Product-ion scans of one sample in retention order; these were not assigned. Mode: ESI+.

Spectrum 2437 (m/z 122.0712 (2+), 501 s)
Mass:
54.034 58.029 62.929 68.050 70.065 81.045 82.052 95.060 105.045 122.071
Relative intensity:
8 2 1 1 1 18 12 9 1 100

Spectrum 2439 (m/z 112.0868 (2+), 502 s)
Mass:
54.034 56.050 59.061 68.050 69.045 70.029 70.053 70.065 71.024 71.037 71.060 84.056 85.076 95.024 95.060 95.085 112.087
Relative intensity:
1 1 2 3 1 1 6 11 1 6 7 1 5 1 4 1 100

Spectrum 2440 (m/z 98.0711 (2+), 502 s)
Mass:
54.034 56.037 56.050 57.021 57.045 71.060 81.045 98.071
Relative intensity:
12 5 3 2 21 3 43 100

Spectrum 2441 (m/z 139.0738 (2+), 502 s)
Mass:
55.018 55.055 56.050 57.021 57.045 58.029 59.061 68.050 68.997 69.045 69.070 72.081 81.045 93.070 95.086 96.056 97.065 97.076 98.047 98.071 98.097 99.043 111.008 111.067 112.051 112.087 121.040 121.101 122.071 139.075
Relative intensity:
5 5 9 20 5 11 6 5 19 4 4 6 9 6 4 6 5 14 100 14 4 7 13 4 5 6 49 6 19 23

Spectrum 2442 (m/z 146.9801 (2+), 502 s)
Mass:
64.927 105.954 123.964
Relative intensity:
17 4 100

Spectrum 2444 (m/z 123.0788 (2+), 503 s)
Mass:
80.049 82.052 96.044 106.029 123.079
Relative intensity:
42 100 10 4 5

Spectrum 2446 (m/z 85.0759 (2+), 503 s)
Mass:
56.050 57.045 58.065 68.049 85.076
Relative intensity:
2 5 12 25 100

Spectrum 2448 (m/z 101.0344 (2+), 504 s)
Mass:
55.055 56.050 57.070 58.029 59.061 60.045 101.035
Relative intensity:
3 4 10 4 100 10 11

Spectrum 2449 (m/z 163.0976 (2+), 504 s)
Mass:
54.034 55.055 57.070 81.045 82.052 83.085 89.060 91.624 95.060 101.096 107.070 110.071 121.076 121.960 122.071 123.079 136.087 163.098
Relative intensity:
100 21 63 71 15 9 57 5 3 9 10 4 8 10 67 7 12 89

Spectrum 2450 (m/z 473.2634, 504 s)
Mass:
59.061
Relative intensity:
100

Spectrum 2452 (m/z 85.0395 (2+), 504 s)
Mass:
56.050 57.045 58.065 68.050 85.040
Relative intensity:
1 2 4 7 100

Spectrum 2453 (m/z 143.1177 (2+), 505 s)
Mass:
55.054 59.061 71.060 83.085 84.081 85.065 96.081 97.065 100.051 100.076 101.045 101.054 101.071 101.090 102.055 102.091 115.095 125.107 126.091 143.118
Relative intensity:
1 5 5 1 4 1 4 1 1 1 2 1 1 1 1 2 1 22 1 100

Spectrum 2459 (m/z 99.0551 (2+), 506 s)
Mass:
54.034 55.018 55.054 56.050 57.045 58.029 58.065 71.049 71.060 72.044 81.045 81.070 82.029 82.048 82.065 99.055
Relative intensity:
1 2 2 16 37 18 8 2 4 13 2 2 3 6 22 100

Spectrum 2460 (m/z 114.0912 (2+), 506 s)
Mass:
55.055 60.056 68.050 69.070 70.065 71.060 72.081 74.047 79.054 96.081 97.065 97.076 114.091
Relative intensity:
1 1 1 4 1 1 2 1 5 4 2 1 100

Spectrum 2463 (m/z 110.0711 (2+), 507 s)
Mass:
56.050 68.049 68.058 69.045 83.060 92.049 93.045 110.071
Relative intensity:
1 6 1 28 4 1 3 100

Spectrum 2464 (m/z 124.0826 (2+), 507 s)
Mass:
56.050 80.049 81.044 81.053 82.052 83.024 83.056 83.060 97.048 97.076 107.060
Relative intensity:
20 14 17 32 38 16 67 100 8 17 22

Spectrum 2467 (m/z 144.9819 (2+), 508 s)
Mass:
62.929 103.955 121.966
Relative intensity:
16 5 100

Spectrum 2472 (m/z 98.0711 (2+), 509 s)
Mass:
54.034 56.037 56.050 57.021 57.045 71.060 81.045 98.071
Relative intensity:
14 5 3 2 22 3 45 100

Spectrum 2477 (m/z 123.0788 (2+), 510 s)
Mass:
78.034 80.049 82.052 96.044 106.029 123.079
Relative intensity:
3 47 100 12 4 4

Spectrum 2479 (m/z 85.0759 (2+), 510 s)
Mass:
56.050 57.045 58.065 68.050 85.076
Relative intensity:
2 5 9 23 100

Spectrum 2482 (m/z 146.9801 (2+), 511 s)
Mass:
64.927 105.954 123.964
Relative intensity:
15 4 100

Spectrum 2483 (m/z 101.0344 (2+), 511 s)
Mass:
55.055 57.070 58.029 59.061 60.045 101.034
Relative intensity:
3 9 3 100 11 8

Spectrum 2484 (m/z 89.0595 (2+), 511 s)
Mass:
50.177 52.399 55.944 56.333 65.895 66.894 68.508 69.496 71.041 71.068 72.044 72.081 74.834 78.449 89.060 99.129 107.542
Relative intensity:
2 2 2 2 2 2 2 2 2 6 54 4 2 2 100 2 3

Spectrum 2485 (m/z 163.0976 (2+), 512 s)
Mass:
54.034 55.054 57.070 81.045 82.052 83.085 89.060 95.060 101.096 107.070 110.071 122.071 136.087 140.082 146.071 163.098
Relative intensity:
100 21 75 71 4 5 54 4 12 13 5 68 16 4 3 92

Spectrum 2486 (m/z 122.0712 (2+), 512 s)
Mass:
54.034 58.029 62.929 68.050 81.045 82.052 95.060 104.071 105.045 122.071
Relative intensity:
8 2 2 2 16 12 7 1 1 100

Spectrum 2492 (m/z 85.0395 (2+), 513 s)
Mass:
56.050 57.045 58.065 68.050 85.040
Relative intensity:
1 2 3 6 100

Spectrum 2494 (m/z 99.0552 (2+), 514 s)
Mass:
54.034 55.037 56.050 57.045 58.029 58.065 70.065 71.060 72.044 72.081 81.045 81.070 82.029 82.048 82.065 99.055
Relative intensity:
2 1 19 34 17 10 1 5 12 1 2 2 3 6 25 100

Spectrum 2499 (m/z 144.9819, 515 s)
Mass:
62.929 103.955 121.966
Relative intensity:
16 4 100

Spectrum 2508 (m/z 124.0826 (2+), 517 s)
Mass:
56.050 80.049 81.045 81.053 82.052 83.024 83.056 83.060 97.048 97.076 107.060
Relative intensity:
17 18 20 60 40 21 62 100 12 23 16

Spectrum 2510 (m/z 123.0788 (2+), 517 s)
Mass:
78.034 80.049 82.052 96.044 106.029 123.079
Relative intensity:
5 84 100 18 6 4

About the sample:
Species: Mus musculus
Acquired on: Thermo Exactive Plus Orbitrap
Time: 9 h
Method: HILIC, positive mode
Material: bone marrow-derived macrophages
Genotype: wild type
Treatment: cystine starvation plus LPS
Sample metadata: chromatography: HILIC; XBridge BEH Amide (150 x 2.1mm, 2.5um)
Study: Innate immune and metabolic signaling retain damaged mitochondria at cell membranes for mitoxyperilysis
